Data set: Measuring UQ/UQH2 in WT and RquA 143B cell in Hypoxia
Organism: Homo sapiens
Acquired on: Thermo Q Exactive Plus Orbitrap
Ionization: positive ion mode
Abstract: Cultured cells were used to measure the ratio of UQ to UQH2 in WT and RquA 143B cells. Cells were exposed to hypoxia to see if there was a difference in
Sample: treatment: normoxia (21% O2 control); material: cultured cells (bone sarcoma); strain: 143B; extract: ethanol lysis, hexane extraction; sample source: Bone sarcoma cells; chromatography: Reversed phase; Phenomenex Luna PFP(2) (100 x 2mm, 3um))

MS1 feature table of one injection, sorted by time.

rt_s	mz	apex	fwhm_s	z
150	733.775	7.3e4	17	-
150	725.528	5.9e4	3	-
150	753.034	4.9e4	2	-
150	733.286	1.0e5	3	-
150	780.049	5.4e4	2	-
150	832.432	4.6e4	1	-
150	809.472	4.5e4	1	-
151	760.040	4.5e4	3	-
151	600.603	4.0e4	1	-
151	743.569	9.2e4	9	-
151	848.650	7.5e4	4	-
151	904.590	5.4e4	8	-
151	866.672	1.3e5	7	-
151	733.286	1.0e5	5	-
151	733.343	7.8e4	4	-
151	809.429	4.5e4	6	-
151	827.679	6.7e4	19	-
152	760.959	4.9e4	1	-
152	665.528	4.7e4	3	-
152	732.977	4.4e4	1	-
152	863.643	1.2e5	1	-
152	786.366	8.4e4	2	-
152	765.039	5.1e4	9	-
152	765.547	7.8e4	2	-
152	761.035	6.6e4	28	-
152	849.660	6.5e4	6	-
152	884.611	5.0e4	2	-
152	630.626	9.1e4	1	-
152	741.554	7.4e4	22	-
152	775.028	4.4e4	1	-
152	887.567	4.3e4	1	-
152	831.568	1.1e5	10	-
152	805.547	1.1e5	12	-
152	786.297	9.5e4	2	-
152	787.492	7.9e4	1	-
152	828.538	4.5e4	1	-
153	764.614	1.6e5	1	-
153	839.644	1.1e5	13	-
153	727.541	4.0e4	1	-
153	830.563	2.0e5	43	-
153	828.676	7.8e4	11	-
153	846.635	5.5e4	1	-
153	887.553	5.8e4	1	-
153	818.598	1.3e5	12	-
153	760.040	3.9e4	3	-
153	725.527	4.5e4	5	-
153	740.556	1.6e5	36	-
153	761.875	5.6e4	2	-
154	731.553	1.2e5	2	-
154	829.689	5.2e4	7	-
154	753.037	4.9e4	2	-
154	764.609	1.9e5	6	-
154	786.297	1.1e5	3	-
154	852.675	8.3e4	8	-
154	664.440	7.6e4	1	-
154	679.538	7.0e4	9	-
154	760.958	5.6e4	1	-
154	787.007	5.4e4	1	-
154	761.357	4.7e4	1	-
154	744.044	4.0e4	4	-
154	664.530	7.8e4	7	-
154	809.471	4.1e4	2	-
154	633.638	5.3e4	3	-
155	705.574	1.4e5	7	-
155	852.683	6.3e4	1	-
155	846.626	6.6e4	8	-
155	848.672	7.7e4	2	-
155	783.040	4.5e4	1	-
155	767.047	4.4e4	3	-
155	731.565	1.0e5	1	-
155	760.031	6.5e4	2	-
155	788.043	4.1e4	1	-
155	780.050	4.8e4	1	-
156	777.539	1.3e5	3	-
156	841.702	6.8e4	7	-
156	751.535	7.2e4	29	-
156	733.344	7.9e4	1	-
156	805.544	8.9e4	1	-
156	786.367	8.8e4	3	-
156	705.565	1.3e5	1	-
156	848.653	7.3e4	1	1
156	860.513	6.5e4	2	-
156	870.552	4.1e4	3	-
156	848.508	4.3e4	4	-
157	606.547	5.4e4	10	-
157	733.285	9.7e4	1	-
157	706.332	6.0e4	1	-
157	775.026	5.1e4	6	-
157	876.555	4.0e4	1	-
157	787.491	6.4e4	1	-
157	744.044	4.2e4	1	-
157	731.575	1.1e5	2	-
157	854.561	5.6e4	3	-
157	771.058	4.2e4	2	-
157	705.575	1.5e5	5	-
157	865.646	8.4e4	9	-
157	884.611	6.4e4	5	-
157	773.042	4.2e4	2	-
157	840.647	8.0e4	8	-
157	887.553	5.5e4	1	-
157	861.503	4.6e4	1	-
158	672.541	5.5e4	5	-
158	805.563	6.5e4	2	-
158	733.287	1.1e5	19	-
158	848.655	6.5e4	1	-
158	829.688	5.6e4	3	-
158	760.214	5.1e4	1	-
158	733.345	1.1e5	3	-
158	786.367	1.0e5	2	-
158	706.335	9.1e4	1	-
158	759.290	3.9e4	1	-
158	647.456	1.5e5	1	-
158	843.705	6.7e4	1	-
158	725.530	4.3e4	2	-
159	601.519	4.4e4	2	-
159	786.297	9.6e4	2	-
159	765.526	9.2e4	2	-
159	761.875	5.8e4	1	-
159	870.553	5.1e4	1	-
159	841.702	7.0e4	1	-
159	839.649	9.1e4	2	-
159	787.490	6.1e4	2	-
159	760.031	5.1e4	2	-
159	842.518	4.6e4	4	-
159	793.066	4.7e4	1	-
159	773.034	4.5e4	1	-
159	739.525	4.2e4	3	-
160	777.539	9.6e4	1	-
160	809.429	4.2e4	1	-
160	848.671	8.6e4	2	-
160	884.614	5.6e4	3	-
160	840.643	6.7e4	2	-
160	767.046	4.5e4	6	-
160	760.039	4.5e4	1	-
160	818.591	1.2e5	1	-
160	777.661	4.7e4	1	-
161	860.499	5.4e4	1	-
161	647.455	1.9e5	1	-
161	633.638	5.8e4	3	-
161	870.549	3.9e4	2	-
161	887.550	5.9e4	1	-
161	760.958	4.5e4	1	-
161	768.038	3.9e4	2	-
161	765.527	1.1e5	3	-
161	805.544	8.2e4	1	-
161	761.875	5.2e4	1	-
161	848.504	4.1e4	1	-
162	840.659	8.7e4	1	-
162	726.543	6.1e4	14	-
162	760.031	5.3e4	1	-
162	849.660	4.6e4	4	-
162	809.470	4.5e4	16	-
162	705.576	1.4e5	3	-
162	904.591	4.2e4	1	-
162	777.538	9.3e4	1	-
162	630.623	1.0e5	3	-
162	787.491	5.8e4	3	-
162	616.631	5.7e4	1	-
162	775.025	4.2e4	3	-
163	613.618	1.1e5	2	-
163	805.555	7.3e4	2	-
163	848.512	4.0e4	1	-
163	765.528	9.9e4	2	-
163	786.367	8.3e4	1	-
163	758.854	7.5e4	14	-
163	710.551	4.5e4	9	-
163	839.637	8.7e4	3	-
163	766.040	8.3e4	19	-
163	848.653	6.7e4	2	-
163	805.564	6.2e4	1	-
163	859.602	5.8e4	3	-
163	854.568	4.7e4	2	-
163	860.512	6.5e4	9	-
163	753.041	4.1e4	1	-
163	764.613	1.7e5	6	-
163	768.038	4.5e4	2	-
163	787.006	4.3e4	3	-
164	664.528	6.9e4	4	-
164	884.614	4.8e4	2	-
164	861.502	4.5e4	5	-
164	777.556	8.8e4	3	-
164	870.552	4.5e4	2	-
164	858.620	1.0e5	8	-
164	840.667	7.8e4	1	-
164	733.774	6.8e4	1	-
164	829.689	6.1e4	4	-
164	761.874	5.2e4	2	-
164	793.059	4.4e4	2	-
164	751.522	6.3e4	2	-
164	664.440	4.7e4	1	-
164	843.689	7.9e4	1	-
165	848.672	9.2e4	1	-
165	817.585	6.0e4	1	-
165	876.554	4.5e4	2	-
165	753.034	4.3e4	2	-
165	615.626	1.6e5	1	-
165	805.565	6.8e4	2	-
165	848.652	6.5e4	1	-
165	750.642	1.4e5	21	-
165	760.217	6.6e4	2	-
